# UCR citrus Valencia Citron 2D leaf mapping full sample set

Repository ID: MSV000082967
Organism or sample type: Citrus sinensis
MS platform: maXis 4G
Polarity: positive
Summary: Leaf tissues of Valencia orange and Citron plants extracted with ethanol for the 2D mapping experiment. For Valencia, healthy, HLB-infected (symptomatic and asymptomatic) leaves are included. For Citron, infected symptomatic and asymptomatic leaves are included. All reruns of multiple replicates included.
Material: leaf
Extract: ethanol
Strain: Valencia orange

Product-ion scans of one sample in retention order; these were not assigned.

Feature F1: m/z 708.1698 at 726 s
> 708.1709 100,
> 223.0606 9,
> 361.0321 7,
> 301.0631 6,
> 658.9465 6,
> 694.4046 6,
> 346.9954 5,
> 317.8703 5,
> 374.0995 5,
> 421.1925 4,
> 462.0454 4,
> 177.1095 4,
> 250.9787 4,
> 515.6868 4,
> 389.0356 4,
> 544.3622 4,
> 269.9830 4,
> 539.9742 4,
> 431.0893 3,
> 538.0697 3,
> 542.6545 3,
> 577.3412 3,
> 534.9163 3,
> 542.5058 3,
> 224.0678 3,
> 284.7679 3,
> 362.0248 3,
> 625.9828 3

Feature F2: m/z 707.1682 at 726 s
> 707.1672 100,
> 287.0052 5,
> 357.0658 5,
> 169.0566 4,
> 538.9385 4,
> 226.0800 4,
> 195.9686 4,
> 95.0452 4,
> 553.9422 4,
> 236.1237 4,
> 703.7422 4,
> 704.4819 4,
> 225.0498 3,
> 346.8368 3,
> 169.0807 3,
> 208.0308 3,
> 373.0972 3,
> 669.1568 3,
> 701.1826 3,
> 224.0697 3,
> 705.4208 3,
> 327.1427 3,
> 369.1895 3,
> 452.8921 3,
> 539.7239 3,
> 559.4641 3,
> 649.7543 3,
> 215.9963 3

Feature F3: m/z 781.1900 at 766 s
> 781.1870 100,
> 372.0953 10,
> 355.0715 7,
> 371.1030 5,
> 299.0704 5,
> 343.0115 5,
> 445.1337 5,
> 431.0894 4,
> 356.0714 4,
> 224.0636 4,
> 373.1057 4,
> 227.0458 4,
> 504.0913 4,
> 149.0437 4,
> 447.1311 4,
> 524.2000 3,
> 779.5219 3,
> 421.2214 3,
> 596.1824 3,
> 400.7126 3,
> 173.9884 3,
> 692.6219 3,
> 759.5507 3,
> 309.7133 3,
> 357.0595 3,
> 361.0401 3,
> 779.2664 3,
> 779.3451 3

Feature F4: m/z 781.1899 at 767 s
> 781.1889 100,
> 371.1008 8,
> 505.1067 6,
> 357.0732 5,
> 299.0780 5,
> 373.0992 5,
> 364.9584 4,
> 430.1005 4,
> 446.1217 4,
> 343.0049 4,
> 372.1049 3,
> 777.4933 3,
> 223.0554 3,
> 361.0312 3,
> 225.0436 3,
> 225.0610 3,
> 133.1005 3,
> 344.2368 3,
> 292.8572 3,
> 721.3566 3,
> 227.0492 2,
> 281.0513 2,
> 367.2053 2,
> 123.9394 2,
> 237.9789 2,
> 357.1716 2,
> 169.0346 2,
> 200.9692 2

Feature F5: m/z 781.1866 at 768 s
> 781.1973 100,
> 221.1185 20,
> 297.0859 15,
> 779.4858 15,
> 299.0660 14,
> 225.0679 14,
> 623.9272 12,
> 446.1204 12,
> 199.0905 11,
> 364.9285 11,
> 678.7900 11,
> 466.9873 10,
> 738.0026 10,
> 777.5294 10,
> 197.0721 10,
> 371.1057 10,
> 631.4076 10,
> 676.6515 10,
> 327.1605 9,
> 529.9612 9,
> 300.0663 9,
> 357.0683 9,
> 666.5853 9,
> 389.0901 8,
> 459.9900 8,
> 572.1010 8,
> 358.9352 8,
> 372.1087 8

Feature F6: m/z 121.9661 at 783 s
> 121.9659 100,
> 116.9790 1,
> 103.9543 1,
> 108.9431 1

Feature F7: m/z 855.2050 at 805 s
> 855.2034 100,
> 371.0999 31,
> 372.0993 17,
> 355.0719 13,
> 373.0924 11,
> 298.0832 10,
> 281.0505 9,
> 447.1268 9,
> 300.0568 9,
> 446.1248 8,
> 299.0849 8,
> 285.0096 7,
> 445.1165 7,
> 207.0347 7,
> 297.0841 7,
> 357.0680 7,
> 374.1053 6,
> 853.5079 6,
> 223.0607 6,
> 356.0508 5,
> 361.0279 5,
> 283.0414 5,
> 299.0584 5,
> 342.0193 5,
> 852.5730 4,
> 250.9714 4,
> 520.1443 4,
> 360.0272 4

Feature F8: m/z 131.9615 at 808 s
> 121.9667 100,
> 131.9616 32,
> 123.9636 12

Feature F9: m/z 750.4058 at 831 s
> 709.3785 100,
> 710.3836 46,
> 711.3746 32,
> 712.3875 15,
> 487.1897 8,
> 695.3599 7,
> 693.3397 6,
> 335.0640 6,
> 713.3896 6,
> 333.0629 5,
> 694.3391 4,
> 523.2126 4,
> 693.3869 4,
> 489.1685 4,
> 471.1471 3,
> 654.3129 3,
> 709.9574 3,
> 653.3171 3,
> 220.0936 3,
> 635.7324 3,
> 696.3550 3,
> 331.1477 3,
> 397.1757 3,
> 473.1488 3,
> 522.2245 3,
> 631.4261 3,
> 240.0447 3,
> 269.0858 3

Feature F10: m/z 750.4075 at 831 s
> 709.3794 100,
> 710.3845 35,
> 711.3801 35,
> 712.3763 15,
> 693.3508 7,
> 694.3554 6,
> 713.3960 4,
> 637.2952 4,
> 750.4093 3,
> 299.0213 2,
> 472.1577 2,
> 653.3083 2

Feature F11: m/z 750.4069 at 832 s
> 709.3815 100,
> 711.3822 45,
> 710.3851 40,
> 712.3867 17,
> 693.3481 11,
> 694.3481 7,
> 695.3492 5,
> 713.3855 4,
> 487.1847 4,
> 387.2010 4,
> 431.1237 3,
> 219.0930 3,
> 696.3577 3,
> 521.2402 3,
> 317.0598 3,
> 473.1554 3,
> 315.0544 2,
> 147.1162 2,
> 333.0761 2,
> 489.1884 2,
> 471.1606 2,
> 694.4055 2,
> 711.2922 2,
> 331.1015 2

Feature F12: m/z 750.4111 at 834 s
> 709.3816 100,
> 711.3836 48,
> 710.3810 41,
> 693.3445 17,
> 712.3846 16,
> 695.3472 13,
> 219.0936 10,
> 694.3728 7,
> 333.0661 6,
> 653.3099 5,
> 299.0280 5,
> 487.1909 5,
> 471.1534 4,
> 637.2776 4,
> 696.3661 4,
> 377.1998 4,
> 505.1822 3,
> 209.0636 3,
> 519.2820 3,
> 203.0571 3,
> 472.1710 3,
> 331.1418 3,
> 101.0582 3,
> 473.1582 3,
> 523.2126 3,
> 257.0819 3,
> 220.0887 3,
> 282.0740 3

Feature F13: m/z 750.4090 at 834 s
> 709.3818 100,
> 710.3830 39,
> 711.3798 37,
> 693.3469 6,
> 712.3832 6,
> 713.3859 4,
> 471.1618 4,
> 694.3589 4,
> 387.2060 3,
> 331.1495 3,
> 489.1958 3,
> 332.1517 2,
> 653.3112 2,
> 487.1888 2,
> 488.1600 2,
> 431.1306 2,
> 287.1079 2

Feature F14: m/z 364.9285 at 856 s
> 364.9277 100,
> 233.9519 16,
> 363.2876 16,
> 227.0782 15,
> 296.9917 14,
> 350.0490 14,
> 268.0823 14,
> 182.0913 12,
> 192.0758 12,
> 245.0729 12,
> 305.2326 12,
> 340.0704 12,
> 202.9230 11,
> 216.0041 10,
> 351.1736 10,
> 305.1360 9,
> 321.8148 9,
> 277.1389 6,
> 236.9302 6,
> 353.2641 6

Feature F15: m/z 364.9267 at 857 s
> 364.9259 100,
> 237.9815 39,
> 363.2142 22,
> 90.9732 19,
> 149.0165 19,
> 192.0285 18,
> 124.0814 16,
> 189.0359 16,
> 195.9700 16,
> 196.0759 14,
> 237.9438 14,
> 252.8554 14,
> 363.2984 13,
> 168.0321 13,
> 344.2126 13,
> 332.9649 10,
> 132.9883 9,
> 291.1614 7,
> 323.1473 7,
> 327.0319 7

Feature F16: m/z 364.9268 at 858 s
> 364.9284 100,
> 233.9433 14,
> 341.9045 12,
> 335.1562 10,
> 212.9967 10,
> 82.9492 9,
> 123.0410 9,
> 237.1077 9,
> 309.1273 9,
> 262.1174 8,
> 80.9476 8,
> 147.0021 8,
> 295.9211 8,
> 253.9325 7,
> 337.9068 7,
> 273.1105 7,
> 343.1564 7,
> 280.9778 7,
> 320.9578 6,
> 306.9698 6,
> 347.1712 6,
> 215.9975 5,
> 363.1757 4

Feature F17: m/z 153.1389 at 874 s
> 153.1389 100,
> 124.9670 6

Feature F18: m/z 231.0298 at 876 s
> 171.9939 100,
> 160.9831 26,
> 173.9942 25,
> 158.9680 23,
> 148.9730 17,
> 148.9931 17,
> 191.0259 15,
> 150.9819 12,
> 189.0170 12,
> 172.9909 11,
> 173.9466 11,
> 182.0342 10,
> 139.9745 8,
> 179.8667 8,
> 171.9186 8,
> 190.0172 8,
> 209.0406 8,
> 207.8760 7,
> 187.8842 7,
> 217.0050 7,
> 159.9789 6,
> 160.9614 6,
> 181.1177 5,
> 184.8868 5,
> 208.0425 4

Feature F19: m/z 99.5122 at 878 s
> 97.0079 100,
> 88.0034 78,
> 89.0002 73,
> 98.0072 58,
> 88.0977 35,
> 83.0676 31,
> 91.0089 21

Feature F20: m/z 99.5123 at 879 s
> 97.0097 100,
> 88.0037 68,
> 98.0079 42,
> 78.9989 18,
> 89.0036 17,
> 81.9951 8,
> 83.9954 7,
> 91.0593 5

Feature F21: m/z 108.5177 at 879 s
> 98.0138 100,
> 96.0111 19,
> 80.9350 11,
> 86.0058 10,
> 99.0114 9,
> 89.0089 8,
> 98.9513 6,
> 102.9432 5

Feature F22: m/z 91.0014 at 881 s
> 88.0037 100,
> 89.0022 53,
> 78.9985 25,
> 79.9962 7,
> 84.9930 5,
> 81.9951 4,
> 91.0015 4,
> 84.9481 4

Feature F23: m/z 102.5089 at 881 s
> 88.0224 100,
> 91.0005 50,
> 79.0168 45,
> 92.0008 28,
> 97.0294 25,
> 101.0047 21,
> 100.0043 18,
> 82.0029 9,
> 89.0231 8,
> 96.9012 8,
> 84.9645 7,
> 85.0037 5,
> 99.0072 4,
> 93.9985 3

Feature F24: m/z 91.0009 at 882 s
> 88.0044 100,
> 89.0019 23,
> 88.0235 19,
> 78.9938 17,
> 80.9944 9,
> 86.9992 9,
> 80.0023 6,
> 79.0169 5

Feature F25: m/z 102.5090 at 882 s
> 79.0170 100,
> 88.0243 94,
> 97.0273 29,
> 90.9988 27,
> 91.9993 24,
> 100.0336 10,
> 93.0059 9,
> 100.0056 8,
> 86.9923 8,
> 99.0254 7,
> 80.9342 6,
> 91.0449 6,
> 94.8650 6,
> 78.9277 3,
> 88.1212 3

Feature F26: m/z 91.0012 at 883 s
> 88.0035 100,
> 89.0024 87,
> 78.9998 52,
> 83.9974 13,
> 91.0018 12,
> 79.0209 12,
> 87.9782 9

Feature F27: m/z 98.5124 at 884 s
> 87.0037 100,
> 96.0092 50,
> 77.9990 18,
> 97.0089 13,
> 85.0227 10,
> 95.0019 8,
> 79.0155 7,
> 90.9463 7,
> 74.9980 6,
> 88.0008 6

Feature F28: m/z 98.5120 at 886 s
> 87.0031 100,
> 96.0078 34,
> 77.9975 25,
> 88.0226 23,
> 97.0100 15,
> 89.9384 10,
> 96.1213 8,
> 90.9465 6,
> 88.9505 6

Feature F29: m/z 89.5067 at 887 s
> 87.0041 100,
> 77.9992 22,
> 86.0058 16,
> 79.0181 4,
> 82.9980 3,
> 88.0051 2

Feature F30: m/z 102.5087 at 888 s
> 88.0244 100,
> 79.0177 74,
> 97.0260 13,
> 100.0069 13,
> 81.0084 11,
> 82.0222 8

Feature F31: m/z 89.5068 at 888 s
> 87.0040 100,
> 77.9995 23,
> 86.0073 9,
> 82.9977 4

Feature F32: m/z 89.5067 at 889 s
> 87.0040 100,
> 77.9979 20,
> 88.0048 7,
> 86.0095 3,
> 82.9978 3,
> 77.0009 3,
> 87.1054 2

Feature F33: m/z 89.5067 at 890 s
> 87.0040 100,
> 77.9982 25,
> 86.0055 8,
> 82.9963 6,
> 87.9455 3

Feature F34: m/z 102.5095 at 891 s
> 88.0220 100,
> 79.0193 75,
> 97.0296 48,
> 92.0184 14,
> 74.9343 10,
> 90.9968 9,
> 90.0196 5

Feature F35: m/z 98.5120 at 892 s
> 96.0097 100,
> 87.0039 87,
> 77.9982 40,
> 90.9455 9,
> 79.9969 7,
> 88.0045 7,
> 97.0090 7,
> 86.9460 5,
> 86.0049 5,
> 80.9392 3,
> 87.0938 3,
> 94.1145 2

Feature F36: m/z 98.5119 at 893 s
> 87.0045 100,
> 96.0093 61,
> 77.9996 13,
> 88.0034 9,
> 86.9772 6,
> 77.0005 5,
> 82.9950 5,
> 89.9589 5,
> 86.0043 4,
> 90.9467 3,
> 88.0190 3

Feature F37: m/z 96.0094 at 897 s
> 87.0040 100,
> 77.9989 32,
> 96.0097 27,
> 86.0073 10,
> 89.0016 8,
> 88.0032 6,
> 79.0006 6,
> 82.9964 5,
> 91.9974 2

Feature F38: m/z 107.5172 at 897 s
> 87.0041 100,
> 77.9988 42,
> 96.0090 23,
> 82.9965 18,
> 99.9481 15,
> 86.0091 10,
> 81.9983 8,
> 90.9506 8,
> 88.0041 7,
> 97.9465 4

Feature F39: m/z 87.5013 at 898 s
> 77.9995 100,
> 83.9917 6,
> 77.0002 6,
> 78.9950 6,
> 79.9979 5

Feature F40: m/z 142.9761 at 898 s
> 121.9659 100,
> 131.9618 56,
> 118.9410 23,
> 133.9291 14,
> 112.9534 13,
> 122.9572 13,
> 117.9362 11,
> 100.9355 9,
> 115.9633 7,
> 113.9668 5

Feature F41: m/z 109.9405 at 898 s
> 87.0050 100,
> 77.9980 18,
> 99.9467 18,
> 96.0104 10,
> 90.9486 9,
> 81.9362 8,
> 97.0094 7,
> 100.9448 6,
> 88.0001 6,
> 101.9588 5,
> 82.9938 4,
> 86.0016 4,
> 97.9524 3,
> 103.9442 3,
> 78.9987 3,
> 91.9468 3,
> 104.9908 3

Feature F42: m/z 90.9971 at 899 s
> 87.0050 100,
> 77.9982 15,
> 81.9374 8
